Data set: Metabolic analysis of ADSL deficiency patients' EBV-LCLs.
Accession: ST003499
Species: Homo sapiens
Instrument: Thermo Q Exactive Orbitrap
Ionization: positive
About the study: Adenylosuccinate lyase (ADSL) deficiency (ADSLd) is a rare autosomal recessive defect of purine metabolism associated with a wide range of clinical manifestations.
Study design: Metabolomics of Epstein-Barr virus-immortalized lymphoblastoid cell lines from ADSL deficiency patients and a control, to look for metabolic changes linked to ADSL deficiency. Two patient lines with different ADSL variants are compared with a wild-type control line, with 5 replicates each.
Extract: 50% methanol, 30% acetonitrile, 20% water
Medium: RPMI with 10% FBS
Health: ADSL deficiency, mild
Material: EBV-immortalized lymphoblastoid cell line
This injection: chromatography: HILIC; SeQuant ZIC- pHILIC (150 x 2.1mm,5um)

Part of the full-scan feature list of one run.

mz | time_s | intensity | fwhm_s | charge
83.060 | 164 | 5.9e6 | 6 | -
104.071 | 168 | 4.7e6 | 9 | -
88.076 | 168 | 1.2e6 | 13 | 1
220.118 | 169 | 1.3e7 | 24 | 1
242.100 | 169 | 1.9e6 | 23 | 1
125.071 | 174 | 2.9e6 | 9 | -
232.154 | 175 | 3.6e7 | 10 | 1
171.113 | 175 | 8.0e6 | 19 | -
144.982 | 175 | 6.8e6 | 34 | -
166.097 | 175 | 6.2e6 | 19 | -
143.082 | 175 | 4.9e6 | 19 | -
104.071 | 176 | 5.1e6 | 15 | -
150.112 | 185 | 3.5e6 | 19 | 1
125.071 | 185 | 2.7e6 | 19 | -
101.071 | 186 | 1.0e7 | 10 | -
180.102 | 186 | 2.6e6 | 11 | 1
268.104 | 190 | 5.1e6 | 11 | 1
83.060 | 192 | 4.7e6 | 9 | -
198.087 | 194 | 1.7e6 | 25 | 1
143.082 | 195 | 4.7e6 | 15 | -
171.113 | 197 | 8.2e6 | 15 | -
125.071 | 197 | 2.7e6 | 9 | -
128.953 | 197 | 1.8e6 | 67 | -
101.071 | 198 | 1.0e7 | 6 | -
104.071 | 198 | 4.7e6 | 25 | -
136.062 | 200 | 1.1e6 | 20 | 1
125.071 | 205 | 2.8e6 | 10 | -
218.139 | 208 | 4.0e7 | 14 | 1
114.066 | 210 | 5.4e7 | 13 | 1
136.048 | 210 | 3.1e6 | 14 | 1
227.125 | 210 | 2.7e6 | 9 | 1
88.076 | 212 | 1.3e6 | 41 | -
166.072 | 214 | 1.6e6 | 10 | 1
101.071 | 215 | 1.2e7 | 24 | -
166.097 | 215 | 5.7e6 | 57 | -
125.071 | 215 | 2.7e6 | 34 | -
166.086 | 223 | 1.7e7 | 18 | 1
120.081 | 223 | 5.1e6 | 18 | 1
88.076 | 223 | 1.1e6 | 10 | -
239.106 | 225 | 9.9e5 | 27 | -
101.071 | 227 | 1.1e7 | 10 | -
114.091 | 227 | 1.2e6 | 53 | -
88.076 | 232 | 1.1e6 | 15 | -
130.050 | 233 | 9.3e6 | 25 | -
171.113 | 233 | 9.0e6 | 33 | -
132.102 | 233 | 1.9e6 | 8 | -
241.079 | 237 | 1.8e6 | 28 | 1
104.071 | 238 | 6.7e6 | 32 | 1
83.060 | 238 | 6.2e6 | 14 | -
219.097 | 238 | 5.2e6 | 33 | 1
137.046 | 238 | 2.2e6 | 11 | 1
171.076 | 238 | 1.9e6 | 28 | -
159.028 | 238 | 1.3e6 | 14 | 1
146.980 | 239 | 2.5e6 | 34 | -
276.101 | 242 | 1.4e6 | 18 | -
144.102 | 243 | 1.1e6 | 16 | 1
132.102 | 247 | 2.4e7 | 6 | -
101.071 | 247 | 1.1e7 | 28 | -
112.051 | 247 | 7.0e6 | 13 | 1
104.071 | 247 | 6.0e6 | 14 | -
228.098 | 247 | 2.0e6 | 15 | 1
250.080 | 248 | 1.4e6 | 15 | 1
171.113 | 251 | 9.1e6 | 23 | -
125.071 | 251 | 2.4e6 | 10 | -
88.076 | 256 | 1.1e6 | 20 | -
86.096 | 257 | 4.4e6 | 9 | -
83.060 | 258 | 6.4e6 | 24 | -
119.090 | 258 | 1.1e6 | 8 | -
189.087 | 259 | 1.1e6 | 31 | -
166.097 | 261 | 5.4e6 | 23 | -
162.076 | 261 | 3.2e6 | 20 | 1
144.982 | 262 | 5.0e6 | 18 | -
204.123 | 263 | 1.5e8 | 19 | 1
143.082 | 263 | 4.7e6 | 14 | -
119.090 | 264 | 1.8e6 | 5 | -
204.115 | 267 | 1.3e6 | 14 | -
206.127 | 267 | 9.8e5 | 19 | 1
143.082 | 269 | 4.7e6 | 9 | -
146.980 | 269 | 2.8e6 | 31 | -
125.071 | 269 | 2.7e6 | 15 | -
114.091 | 269 | 1.0e6 | 9 | -
104.071 | 273 | 5.4e6 | 13 | -
127.073 | 273 | 1.2e6 | 14 | -
118.086 | 275 | 1.8e8 | 16 | 1
101.071 | 275 | 1.2e7 | 28 | -
119.090 | 275 | 1.0e7 | 16 | 1
125.071 | 275 | 3.1e6 | 6 | -
88.076 | 275 | 1.3e6 | 29 | -
118.090 | 280 | 1.1e6 | 15 | -
132.102 | 281 | 6.8e7 | 16 | 1
171.113 | 281 | 9.3e6 | 18 | -
83.060 | 281 | 6.9e6 | 10 | -
86.096 | 281 | 5.8e6 | 14 | 1
104.071 | 281 | 5.3e6 | 8 | -
173.128 | 281 | 1.7e6 | 15 | 1
118.082 | 281 | 1.2e6 | 15 | -
104.107 | 282 | 1.1e6 | 10 | -
133.105 | 287 | 3.0e6 | 8 | -
125.071 | 291 | 2.5e6 | 5 | -
150.058 | 294 | 9.3e6 | 13 | 1
133.032 | 294 | 1.9e6 | 19 | -
248.149 | 294 | 1.8e6 | 22 | 1
123.055 | 294 | 1.6e6 | 61 | 1
139.050 | 294 | 1.0e6 | 25 | 1
101.071 | 296 | 1.2e7 | 8 | -
203.139 | 297 | 2.2e6 | 20 | 1
101.071 | 301 | 1.1e7 | 8 | -
101.071 | 311 | 1.2e7 | 8 | -
171.113 | 311 | 1.0e7 | 38 | -
166.098 | 311 | 6.5e6 | 76 | -
143.082 | 311 | 5.9e6 | 60 | -
165.114 | 311 | 4.1e6 | 96 | -
125.071 | 311 | 3.2e6 | 22 | -
88.076 | 311 | 1.3e6 | 56 | -
114.091 | 311 | 1.2e6 | 81 | 1
141.114 | 311 | 1.0e6 | 5 | -
101.071 | 315 | 1.1e7 | 6 | -
205.097 | 315 | 1.1e6 | 20 | -
236.149 | 326 | 1.1e6 | 22 | 1
171.113 | 328 | 9.0e6 | 5 | -
101.071 | 329 | 1.1e7 | 11 | -
83.060 | 330 | 6.2e6 | 18 | -
146.980 | 338 | 2.7e6 | 70 | -
171.113 | 343 | 1.0e7 | 15 | -
148.097 | 344 | 1.7e6 | 33 | 1
189.123 | 344 | 1.5e6 | 32 | 1
144.982 | 345 | 6.4e6 | 92 | -
125.071 | 345 | 3.0e6 | 62 | -
128.954 | 345 | 1.8e6 | 97 | -
141.114 | 345 | 9.9e5 | 35 | 1
101.071 | 347 | 1.1e7 | 11 | -
104.071 | 347 | 6.2e6 | 72 | -
80.131 | 348 | 1.9e6 | 5 | -
101.071 | 352 | 1.0e7 | 26 | -
193.118 | 353 | 1.7e6 | 16 | 1
80.131 | 354 | 6.8e6 | 6 | -
119.090 | 358 | 9.8e5 | 31 | 1
80.131 | 364 | 1.3e7 | 20 | 1
127.140 | 366 | 7.1e6 | 19 | 1
167.163 | 366 | 3.6e6 | 18 | 1
364.268 | 366 | 1.4e6 | 19 | -
126.136 | 367 | 1.3e8 | 20 | 1
80.131 | 367 | 1.3e7 | 8 | 1
83.060 | 367 | 7.1e6 | 25 | -
104.071 | 367 | 5.7e6 | 10 | -
144.982 | 367 | 4.7e6 | 18 | -
194.085 | 367 | 4.7e6 | 67 | 1
125.130 | 367 | 2.4e6 | 19 | -
198.124 | 367 | 1.0e6 | 20 | -
114.092 | 371 | 9.7e5 | 45 | -
70.065 | 374 | 1.0e6 | 6 | -
116.071 | 378 | 3.0e8 | 6 | -
124.087 | 378 | 9.3e6 | 38 | -
170.092 | 378 | 4.2e6 | 34 | 1
125.071 | 378 | 2.5e6 | 5 | -
88.076 | 378 | 1.2e6 | 45 | -
101.071 | 379 | 1.2e7 | 5 | -
83.060 | 379 | 8.7e6 | 6 | 1
70.065 | 379 | 3.7e6 | 6 | -
80.131 | 381 | 3.2e6 | 6 | -
104.107 | 382 | 9.5e5 | 24 | -
83.060 | 383 | 7.8e6 | 5 | 1
116.074 | 383 | 3.1e6 | 21 | -
116.057 | 383 | 2.1e6 | 10 | -
117.074 | 387 | 2.9e7 | 5 | -
116.067 | 387 | 1.1e7 | 16 | -
116.059 | 388 | 1.8e6 | 11 | -
116.081 | 389 | 1.1e6 | 8 | -
116.061 | 389 | 9.4e5 | 6 | -
70.065 | 391 | 8.1e6 | 11 | 1
116.071 | 392 | 8.1e8 | 16 | 1
117.074 | 392 | 4.8e7 | 18 | 1
157.097 | 392 | 7.2e6 | 20 | -
231.134 | 392 | 2.0e6 | 16 | 1
160.034 | 392 | 1.5e6 | 23 | -
138.053 | 393 | 1.5e6 | 19 | -
354.202 | 393 | 9.4e5 | 36 | 1
70.065 | 394 | 8.8e6 | 11 | 1
116.105 | 394 | 1.6e6 | 28 | -
116.058 | 396 | 3.6e6 | 14 | 1
117.068 | 396 | 3.1e6 | 25 | -
116.084 | 396 | 2.7e6 | 26 | -
116.063 | 396 | 1.4e6 | 9 | -
116.038 | 397 | 1.3e6 | 19 | -
116.106 | 398 | 1.1e6 | 5 | -
83.060 | 399 | 8.7e6 | 32 | -
116.054 | 399 | 9.4e5 | 13 | -
327.158 | 401 | 4.8e6 | 16 | 1
116.076 | 401 | 3.3e6 | 15 | -
143.082 | 408 | 4.2e6 | 5 | -
117.068 | 408 | 9.6e5 | 8 | -
88.076 | 412 | 1.1e6 | 5 | -
101.071 | 414 | 1.1e7 | 15 | -
166.098 | 416 | 6.0e6 | 70 | 1
125.071 | 416 | 3.2e6 | 16 | 1
88.076 | 417 | 1.3e6 | 5 | -
114.092 | 417 | 1.0e6 | 8 | -
146.980 | 421 | 2.1e6 | 18 | -
158.092 | 422 | 3.2e6 | 20 | 1
125.071 | 422 | 3.0e6 | 5 | -
128.954 | 428 | 1.4e6 | 29 | -
143.082 | 430 | 1.2e7 | 29 | 1
171.113 | 430 | 9.5e6 | 35 | -
163.116 | 432 | 3.4e6 | 8 | -
182.081 | 437 | 8.3e6 | 21 | 1
166.097 | 437 | 6.0e6 | 86 | -
146.980 | 437 | 2.8e6 | 42 | -
136.076 | 437 | 1.6e6 | 25 | 1
122.081 | 438 | 4.0e7 | 24 | 1
171.113 | 438 | 9.8e6 | 6 | -
104.071 | 438 | 8.1e6 | 44 | -
83.060 | 438 | 7.5e6 | 14 | -
123.085 | 438 | 2.0e6 | 21 | -
88.076 | 438 | 1.2e6 | 16 | -
165.055 | 438 | 1.1e6 | 21 | -
333.169 | 440 | 1.5e6 | 26 | 1
88.076 | 446 | 1.3e6 | 8 | 1
101.071 | 447 | 1.4e7 | 34 | -
83.060 | 447 | 8.1e6 | 13 | -
162.133 | 449 | 1.2e6 | 9 | -
162.107 | 451 | 1.7e6 | 23 | -
163.110 | 451 | 9.9e5 | 23 | 1
162.112 | 455 | 2.7e8 | 23 | 1
124.087 | 455 | 1.0e7 | 172 | -
141.114 | 455 | 1.1e6 | 59 | -
83.060 | 456 | 6.4e6 | 10 | -
122.081 | 462 | 6.8e6 | 5 | -
143.082 | 464 | 4.7e6 | 10 | -
141.114 | 466 | 1.0e6 | 6 | -
122.081 | 467 | 5.2e6 | 18 | -
88.076 | 467 | 1.2e6 | 24 | -
239.139 | 469 | 2.4e6 | 207 | -
146.118 | 470 | 3.3e7 | 22 | 1
160.133 | 470 | 5.4e6 | 24 | 1
143.082 | 470 | 5.0e6 | 78 | -
165.113 | 470 | 3.8e6 | 158 | -
114.091 | 470 | 1.1e6 | 32 | -
125.071 | 471 | 3.1e6 | 24 | -
147.121 | 471 | 2.4e6 | 22 | 1
141.114 | 471 | 1.2e6 | 14 | 1
101.071 | 473 | 1.2e7 | 13 | -
104.071 | 473 | 7.3e6 | 11 | -
83.060 | 473 | 6.4e6 | 23 | -
144.102 | 478 | 3.5e6 | 22 | -
125.071 | 478 | 2.9e6 | 19 | -
88.076 | 478 | 1.1e6 | 10 | -
166.053 | 481 | 5.6e6 | 20 | 1
205.068 | 486 | 1.2e6 | 28 | -
88.076 | 489 | 1.1e6 | 11 | 1
141.114 | 492 | 1.2e6 | 16 | -
125.071 | 498 | 2.9e6 | 14 | -
175.108 | 499 | 2.6e6 | 18 | 1
171.113 | 500 | 1.2e7 | 62 | -
116.071 | 502 | 1.5e7 | 5 | 1
162.112 | 502 | 1.0e7 | 5 | 1
122.081 | 502 | 2.3e6 | 36 | -
88.076 | 502 | 1.1e6 | 10 | -
83.060 | 503 | 6.6e6 | 6 | -
141.114 | 507 | 1.2e6 | 25 | -
114.091 | 507 | 1.1e6 | 42 | -
166.098 | 517 | 5.1e6 | 49 | -
165.114 | 517 | 3.5e6 | 202 | -
104.071 | 523 | 8.1e6 | 10 | -
116.071 | 524 | 5.8e6 | 6 | -
128.954 | 527 | 1.9e6 | 95 | -
114.091 | 527 | 1.1e6 | 38 | -
125.071 | 530 | 2.8e6 | 17 | -
88.076 | 530 | 1.2e6 | 14 | -
144.982 | 531 | 6.6e6 | 150 | -
83.060 | 531 | 6.4e6 | 53 | -
141.114 | 531 | 1.1e6 | 14 | -
158.154 | 536 | 8.1e6 | 29 | -
88.076 | 536 | 1.1e6 | 6 | -
126.022 | 536 | 1.0e6 | 5 | -
120.066 | 542 | 8.4e6 | 16 | 1
88.076 | 542 | 1.4e6 | 6 | -
162.112 | 542 | 1.1e6 | 5 | -
102.055 | 543 | 1.7e6 | 15 | -
141.114 | 543 | 1.1e6 | 13 | -
169.986 | 545 | 1.1e6 | 31 | -
88.076 | 546 | 1.8e6 | 18 | 1
149.129 | 547 | 3.1e6 | 14 | 1
143.082 | 548 | 4.0e6 | 9 | -
190.107 | 548 | 3.4e6 | 202 | 1
148.004 | 552 | 2.4e6 | 19 | -
132.066 | 552 | 2.0e6 | 4 | -
174.087 | 552 | 1.1e6 | 25 | -
126.022 | 554 | 5.1e7 | 16 | 1
167.048 | 554 | 5.6e6 | 10 | 1
251.036 | 555 | 2.5e6 | 13 | 1
147.076 | 555 | 1.7e6 | 14 | 1
143.049 | 555 | 1.3e6 | 15 | -
104.071 | 556 | 1.1e7 | 37 | -
171.113 | 561 | 1.5e7 | 67 | 1
143.082 | 561 | 3.9e6 | 13 | -
148.097 | 562 | 1.7e6 | 160 | -
141.113 | 562 | 1.1e6 | 104 | -
132.076 | 567 | 1.5e7 | 4 | -
132.066 | 570 | 1.7e8 | 15 | 1
133.069 | 570 | 9.2e6 | 15 | 1
343.153 | 570 | 2.7e6 | 16 | 1
156.077 | 570 | 2.2e6 | 5 | -
445.165 | 570 | 1.9e6 | 18 | 1
114.055 | 570 | 1.7e6 | 14 | -
124.087 | 571 | 7.3e6 | 6 | -
132.076 | 572 | 1.5e8 | 5 | -
90.055 | 572 | 3.1e7 | 6 | -
86.060 | 572 | 3.0e6 | 16 | 1
90.055 | 574 | 2.4e7 | 8 | -
106.086 | 575 | 1.4e6 | 20 | -
88.076 | 575 | 1.2e6 | 14 | -
247.140 | 576 | 6.3e6 | 13 | 1
133.074 | 576 | 3.8e6 | 6 | -
132.091 | 576 | 1.3e6 | 8 | -
90.055 | 577 | 3.5e7 | 10 | 1
131.082 | 577 | 1.2e6 | 14 | -
343.164 | 579 | 1.7e6 | 15 | 1
132.086 | 579 | 9.5e5 | 20 | -
156.077 | 580 | 1.9e7 | 9 | -
132.077 | 581 | 4.9e8 | 9 | 1
154.059 | 581 | 1.2e6 | 13 | -
129.066 | 582 | 2.9e6 | 5 | -
83.060 | 584 | 9.3e6 | 20 | -
104.107 | 584 | 9.4e5 | 9 | -
132.077 | 585 | 5.9e8 | 5 | 1
156.077 | 585 | 2.6e7 | 24 | 1
101.071 | 585 | 1.6e7 | 8 | -
118.086 | 585 | 1.5e7 | 625 | -
171.113 | 585 | 1.4e7 | 57 | -
124.087 | 585 | 1.0e7 | 29 | -
133.074 | 585 | 6.4e6 | 10 | 1
125.071 | 585 | 2.7e6 | 69 | -
114.066 | 585 | 1.6e6 | 13 | -
88.076 | 585 | 1.4e6 | 20 | -
110.027 | 585 | 1.4e6 | 5 | -
114.091 | 585 | 1.3e6 | 73 | -
178.059 | 585 | 9.6e5 | 32 | -
146.980 | 586 | 3.2e6 | 136 | -
110.071 | 586 | 2.8e6 | 5 | -
258.110 | 587 | 3.8e7 | 15 | 1
144.982 | 587 | 7.2e6 | 54 | -
280.092 | 589 | 4.4e6 | 15 | 1
143.082 | 590 | 3.3e6 | 50 | -
110.071 | 590 | 2.5e6 | 10 | -
574.094 | 590 | 1.0e6 | 11 | 1
129.066 | 591 | 1.1e7 | 13 | 1
110.027 | 594 | 4.7e6 | 9 | 1
170.058 | 596 | 2.1e6 | 5 | -
104.071 | 598 | 1.1e7 | 24 | -
130.050 | 598 | 3.5e6 | 4 | -
128.954 | 598 | 1.3e6 | 30 | -
104.071 | 603 | 8.2e6 | 6 | -
146.092 | 603 | 2.3e6 | 5 | -
84.044 | 603 | 1.1e6 | 5 | -
170.058 | 606 | 4.7e6 | 16 | 1
148.073 | 606 | 2.1e6 | 5 | -
445.165 | 606 | 2.1e6 | 25 | 1
216.066 | 606 | 1.0e6 | 35 | -
171.076 | 608 | 2.0e7 | 6 | 1
130.044 | 608 | 1.2e6 | 5 | -
402.128 | 608 | 1.2e6 | 20 | 1
101.071 | 609 | 1.9e7 | 20 | -
131.053 | 609 | 1.5e7 | 8 | -
380.146 | 609 | 9.3e5 | 19 | 1
84.044 | 610 | 1.0e7 | 11 | 1
83.060 | 610 | 8.3e6 | 20 | -
124.087 | 610 | 7.9e6 | 15 | -
191.040 | 610 | 2.5e6 | 20 | 1
88.076 | 610 | 1.7e6 | 11 | -
185.032 | 610 | 1.3e6 | 16 | -
139.018 | 610 | 1.1e6 | 31 | -
147.076 | 611 | 5.1e8 | 14 | 1
169.058 | 611 | 3.0e7 | 15 | 1
148.080 | 611 | 2.8e7 | 16 | 1
146.093 | 611 | 2.3e7 | 13 | -
151.048 | 611 | 2.2e6 | 15 | -
315.127 | 611 | 2.0e6 | 14 | -
102.055 | 611 | 1.4e6 | 15 | -
152.032 | 611 | 1.3e6 | 16 | -
337.109 | 611 | 1.2e6 | 13 | -
358.164 | 613 | 5.3e6 | 14 | 1
130.050 | 614 | 2.8e8 | 14 | 1
171.076 | 614 | 2.6e7 | 9 | -
147.082 | 614 | 3.5e6 | 15 | -
147.058 | 614 | 2.3e6 | 14 | 1
147.093 | 614 | 1.4e6 | 10 | -
131.047 | 614 | 1.1e6 | 14 | -
148.073 | 615 | 3.7e6 | 12 | -
147.095 | 615 | 3.0e6 | 13 | -
147.081 | 615 | 2.9e6 | 13 | -
147.061 | 615 | 1.5e6 | 9 | -
147.124 | 615 | 1.1e6 | 11 | -
147.084 | 616 | 1.5e6 | 13 | -
130.036 | 616 | 9.4e5 | 5 | -
133.061 | 618 | 1.9e7 | 14 | 1
155.043 | 619 | 1.8e6 | 13 | -
177.025 | 620 | 1.3e6 | 11 | -
88.076 | 620 | 1.0e6 | 19 | -
90.055 | 621 | 9.4e6 | 4 | -
124.087 | 621 | 7.6e6 | 20 | -
